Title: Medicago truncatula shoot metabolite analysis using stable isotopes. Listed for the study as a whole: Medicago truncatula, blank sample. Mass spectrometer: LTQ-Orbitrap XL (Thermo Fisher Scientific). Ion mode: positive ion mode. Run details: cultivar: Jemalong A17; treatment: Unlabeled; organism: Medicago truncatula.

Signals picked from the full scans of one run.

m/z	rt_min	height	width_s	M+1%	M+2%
666.246	13.33	4.6e5	22	27	6
237.087	13.33	4.0e5	10	12	-
451.193	13.33	2.0e5	10	23	-
649.220	13.37	2.3e5	20	24	-
166.555	13.37	1.9e5	12	13	-
671.202	13.37	1.7e5	20	23	-
322.097	13.40	2.7e5	16	28	-
102.055	13.40	2.7e5	138	-	-
388.182	13.40	1.7e5	10	13	-
340.073	13.40	1.4e5	12	24	-
337.081	13.40	1.2e5	12	14	-
663.173	13.40	1.1e5	12	26	-
298.186	13.43	4.3e5	15	15	-
203.139	13.47	2.4e5	9	-	-
217.107	13.47	2.3e5	11	12	-
261.145	13.47	1.8e5	11	12	-
239.103	13.47	1.1e5	11	-	-
267.098	13.51	2.7e5	11	-	-
175.108	13.54	1.7e5	11	-	-
152.057	13.54	9.7e4	11	-	-
195.088	13.58	6.5e5	62	-	-
284.099	13.58	4.9e5	11	11	-
189.124	13.58	1.2e5	11	-	-
190.071	13.58	1.1e5	11	-	-
258.145	13.65	2.8e5	11	10	-
284.134	13.69	4.1e5	13	9	-
296.171	13.69	2.6e5	30	13	-
232.980	13.69	2.3e5	82	5	-
289.090	13.69	1.6e5	13	-	-
336.123	13.69	1.3e5	11	-	-
267.108	13.69	1.1e5	13	-	-
168.088	13.72	4.2e5	11	7	-
268.139	13.72	3.1e5	26	11	-
273.095	13.72	2.2e5	30	11	-
423.144	13.72	1.2e5	12	-	-
194.118	13.72	1.2e5	19	-	-
261.145	13.76	3.0e5	10	11	-
240.135	13.76	2.4e5	10	-	-
277.103	13.76	1.2e5	27	10	-
371.316	13.76	1.1e5	946	-	-
160.108	13.80	1.7e5	10	-	-
216.087	13.80	1.3e5	10	-	-
422.112	13.80	1.2e5	10	18	-
203.139	13.82	3.1e5	9	13	-
314.183	13.82	1.5e5	11	14	-
796.273	13.85	1.3e5	37	27	-
175.087	13.88	1.9e5	9	14	-
199.108	13.88	1.4e5	13	11	-
189.124	13.91	3.1e5	9	8	-
287.110	13.91	2.4e5	15	13	-
229.107	13.91	1.2e5	13	13	-
798.289	13.94	3.9e5	9	32	8
366.170	13.94	2.5e5	9	16	-
402.198	13.94	2.5e5	9	15	-
272.124	13.94	2.1e5	13	12	-
196.155	13.94	1.7e5	19	8	-
803.244	13.94	1.6e5	11	31	8
410.108	13.94	1.0e5	9	27	-
352.161	13.94	1.0e5	11	14	-
372.151	13.94	1.0e5	13	-	-
125.986	13.97	3.3e5	116	-	-
781.262	13.97	2.1e5	11	33	7
307.123	13.97	1.9e5	9	15	-
348.129	14.01	3.0e5	12	17	-
538.128	14.01	1.8e5	10	17	8
277.049	14.01	1.7e5	11	11	-
361.140	14.01	1.7e5	8	17	-
181.074	14.01	1.7e5	10	21	-
314.145	14.01	1.1e5	10	-	-
320.109	14.04	4.7e5	10	12	-
174.055	14.04	2.4e5	8	9	-
194.118	14.04	1.4e5	18	-	-
311.127	14.04	1.2e5	10	-	-
184.003	14.08	9.7e4	57	-	-
298.150	14.11	1.9e5	8	-	-
219.098	14.11	1.5e5	13	-	-
217.119	14.11	1.2e5	13	-	-
206.103	14.11	1.1e5	11	-	-
322.129	14.15	6.9e5	9	16	-
470.031	14.15	1.8e5	10	17	-
146.081	14.15	1.5e5	15	-	-
312.202	14.22	4.7e5	10	16	-
310.186	14.22	4.5e5	8	13	-
284.171	14.22	3.6e5	10	11	-
160.555	14.22	3.6e5	6	-	-
151.549	14.22	3.3e5	6	19	-
105.091	14.22	1.5e5	10	-	-
264.105	14.22	1.0e5	8	-	-
287.111	14.25	3.9e5	10	11	-
163.060	14.25	3.6e5	8	10	-
375.160	14.25	1.3e5	6	-	-
324.061	14.25	1.1e5	14	10	-
529.181	14.28	5.7e5	10	21	4
307.070	14.28	5.3e5	14	11	-
172.063	14.28	4.0e5	12	11	-
285.083	14.28	3.9e5	8	11	-
498.140	14.28	3.4e5	10	18	-
268.176	14.28	2.6e5	10	10	-
546.172	14.28	2.6e5	10	19	-
469.187	14.28	2.3e5	10	-	-
